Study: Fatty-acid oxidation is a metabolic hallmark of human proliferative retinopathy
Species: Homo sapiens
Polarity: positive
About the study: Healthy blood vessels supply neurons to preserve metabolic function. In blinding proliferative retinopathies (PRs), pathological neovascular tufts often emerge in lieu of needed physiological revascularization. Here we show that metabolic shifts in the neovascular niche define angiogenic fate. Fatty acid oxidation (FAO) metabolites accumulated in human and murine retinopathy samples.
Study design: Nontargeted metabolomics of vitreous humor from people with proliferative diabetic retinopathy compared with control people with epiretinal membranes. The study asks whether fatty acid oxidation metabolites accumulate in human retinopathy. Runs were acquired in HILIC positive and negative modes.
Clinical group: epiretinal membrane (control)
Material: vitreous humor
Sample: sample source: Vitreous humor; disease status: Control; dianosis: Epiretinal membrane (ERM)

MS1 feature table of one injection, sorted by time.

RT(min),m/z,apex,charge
1.78,734.277,2.6e5,1
1.78,291.232,2.3e5,-
1.78,293.247,2.2e5,-
1.78,315.123,2.2e5,-
1.78,337.274,2.0e5,-
1.78,323.258,1.9e5,-
1.78,583.215,1.8e5,-
1.78,254.211,1.6e5,-
1.78,485.239,1.4e5,-
1.78,195.174,1.4e5,-
1.78,325.274,1.3e5,-
1.78,253.180,9.6e5,-
1.78,297.242,7.4e5,1
1.78,502.264,3.9e5,1
1.78,241.216,3.7e5,-
1.78,137.132,2.8e5,-
1.78,301.216,2.4e5,-
1.78,177.055,1.8e5,-
1.78,183.174,1.8e5,-
1.78,237.221,1.7e5,-
1.78,97.101,1.6e5,-
1.78,383.279,1.4e5,-
1.78,525.196,1.2e5,-
1.78,331.227,1.0e5,-
1.78,335.258,9.9e4,-
1.78,411.310,9.4e4,-
1.79,295.227,1.3e6,1
1.79,289.216,9.9e5,1
1.79,341.196,6.2e5,1
1.79,270.279,5.4e5,-
1.79,430.244,4.9e5,1
1.79,362.217,4.9e5,-
1.79,614.245,4.4e5,1
1.79,277.216,4.4e5,-
1.79,273.221,4.1e5,-
1.79,267.232,3.3e5,-
1.79,316.212,2.9e5,-
1.79,165.164,2.5e5,-
1.79,235.206,2.4e5,-
1.79,223.206,2.0e5,-
1.79,597.218,1.9e5,-
1.79,335.219,1.8e5,-
1.79,452.228,1.7e5,-
1.79,225.091,1.7e5,-
1.79,157.122,1.5e5,-
1.79,507.199,1.4e5,-
1.79,370.355,1.4e5,-
1.79,351.253,1.3e5,-
1.79,261.221,1.1e5,-
1.79,686.266,1.1e5,-
1.79,346.259,8.3e4,-
1.80,502.244,1.5e6,1
1.80,227.200,8.7e5,1
1.80,85.076,7.8e5,-
1.80,313.237,6.8e5,1
1.80,191.179,5.3e5,-
1.80,271.206,5.2e5,1
1.80,330.264,4.7e5,-
1.80,324.196,4.5e5,-
1.80,194.118,4.2e5,-
1.80,251.201,4.0e5,-
1.80,435.201,3.9e5,-
1.80,225.185,3.9e5,-
1.80,239.200,3.7e5,-
1.80,265.216,3.6e5,-
1.80,127.112,3.3e5,-
1.80,269.211,3.0e5,-
1.80,283.079,2.9e5,-
1.80,325.237,2.3e5,-
1.80,289.252,2.1e5,-
1.80,315.195,2.1e5,-
1.80,492.223,1.8e5,-
1.80,110.071,1.7e5,-
1.80,436.254,1.5e5,-
1.80,177.164,1.5e5,-
1.80,205.195,1.3e5,-
1.80,458.275,1.2e5,-
1.80,369.264,1.1e5,-
1.80,155.143,1.1e5,-
1.80,169.159,8.1e4,-
1.81,267.195,9.3e5,1
1.81,281.211,2.9e5,-
1.81,287.201,2.8e5,-
1.81,346.222,2.5e5,-
1.81,213.185,2.4e5,-
1.81,263.201,2.3e5,-
1.81,283.227,2.0e5,-
1.81,553.187,2.0e5,-
1.81,355.248,1.7e5,-
1.81,321.242,1.6e5,-
1.81,275.201,1.5e5,-
1.81,339.253,1.5e5,-
1.81,299.222,1.4e5,-
1.81,285.185,1.3e5,-
1.81,492.280,1.1e5,-
1.82,277.128,1.5e6,1
1.82,157.050,1.5e6,-
1.82,203.091,1.4e6,1
1.82,322.180,1.0e6,1
1.82,180.102,6.3e5,-
1.82,255.195,4.0e5,-
1.82,85.065,2.2e5,-
1.82,233.190,1.4e5,-
1.82,367.248,1.0e5,-
1.82,238.188,9.1e4,-
1.83,219.195,1.4e6,1
1.83,207.174,4.3e5,-
1.83,209.190,4.1e5,-
1.83,265.180,3.0e5,-
1.83,327.217,2.8e5,-
1.83,285.206,2.5e5,-
1.83,568.428,2.3e5,-
1.83,236.222,2.2e5,-
1.83,408.223,2.1e5,-
1.83,275.237,2.1e5,-
1.83,341.232,1.9e5,-
1.83,115.039,1.7e5,-
1.83,305.211,1.6e5,-
1.83,81.045,1.6e5,-
1.83,323.222,1.4e5,-
1.83,343.211,1.1e5,-
1.83,287.185,7.9e4,-
1.84,334.186,1.4e6,1
1.84,299.113,7.0e5,-
1.84,388.160,6.4e5,-
1.84,478.205,6.3e5,1
1.84,449.149,4.4e5,-
1.84,327.008,3.9e5,-
1.84,371.134,3.4e5,-
1.84,302.196,3.4e5,-
1.84,312.326,3.1e5,-
1.84,283.190,2.8e5,-
1.84,353.123,2.7e5,-
1.84,311.222,2.6e5,-
1.84,418.243,2.6e5,-
1.84,293.211,2.4e5,-
1.84,322.186,2.3e5,-
1.84,297.206,2.3e5,-
1.84,141.127,2.2e5,-
1.84,257.175,2.0e5,-
1.84,393.116,1.7e5,-
1.84,145.122,1.6e5,-
1.84,189.164,1.6e5,-
1.84,166.086,1.5e5,-
1.84,460.181,1.2e5,-
1.84,344.207,1.2e5,-
1.84,369.227,1.2e5,-
1.84,297.076,1.2e5,-
1.84,355.211,1.0e5,-
1.84,110.105,8.7e4,-
1.85,227.091,7.1e5,-
1.85,219.174,6.1e5,1
1.85,223.169,5.3e5,-
1.85,235.169,5.0e5,-
1.85,281.175,4.2e5,-
1.85,329.005,4.2e5,-
1.85,221.154,3.5e5,-
1.85,376.197,2.8e5,-
1.85,263.164,2.7e5,-
1.85,251.000,2.4e5,-
1.85,388.233,1.9e5,-
1.85,332.207,1.9e5,-
1.85,360.238,1.8e5,-
1.85,319.227,1.6e5,-
1.85,88.022,1.6e5,-
1.85,353.232,1.5e5,-
1.85,252.997,1.4e5,-
1.85,402.249,1.4e5,-
1.85,339.217,1.4e5,-
1.85,476.285,1.3e5,-
1.85,337.237,1.2e5,-
1.85,335.221,1.2e5,-
1.85,385.222,1.1e5,-
1.85,187.148,1.0e5,-
1.85,321.206,1.0e5,-
1.85,302.233,9.3e4,-
1.85,358.186,9.1e4,-
1.85,239.164,4.8e5,-
1.85,271.190,4.3e5,-
1.85,159.065,3.9e5,-
1.85,153.127,3.5e5,-
1.85,288.181,3.2e5,-
1.85,197.154,3.1e5,-
1.85,309.206,2.9e5,-
1.85,295.190,2.7e5,-
1.85,302.160,2.7e5,-
1.85,205.159,2.6e5,-
1.85,279.196,2.2e5,-
1.85,306.191,2.0e5,-
1.85,288.144,2.0e5,-
1.85,277.180,1.9e5,-
1.85,185.154,1.8e5,-
1.85,313.201,1.8e5,-
1.85,258.134,1.6e5,-
1.85,217.159,1.5e5,-
1.85,254.183,1.4e5,-
1.85,316.139,1.3e5,-
1.85,178.035,1.3e5,-
1.85,331.002,1.2e5,-
1.85,247.169,1.2e5,-
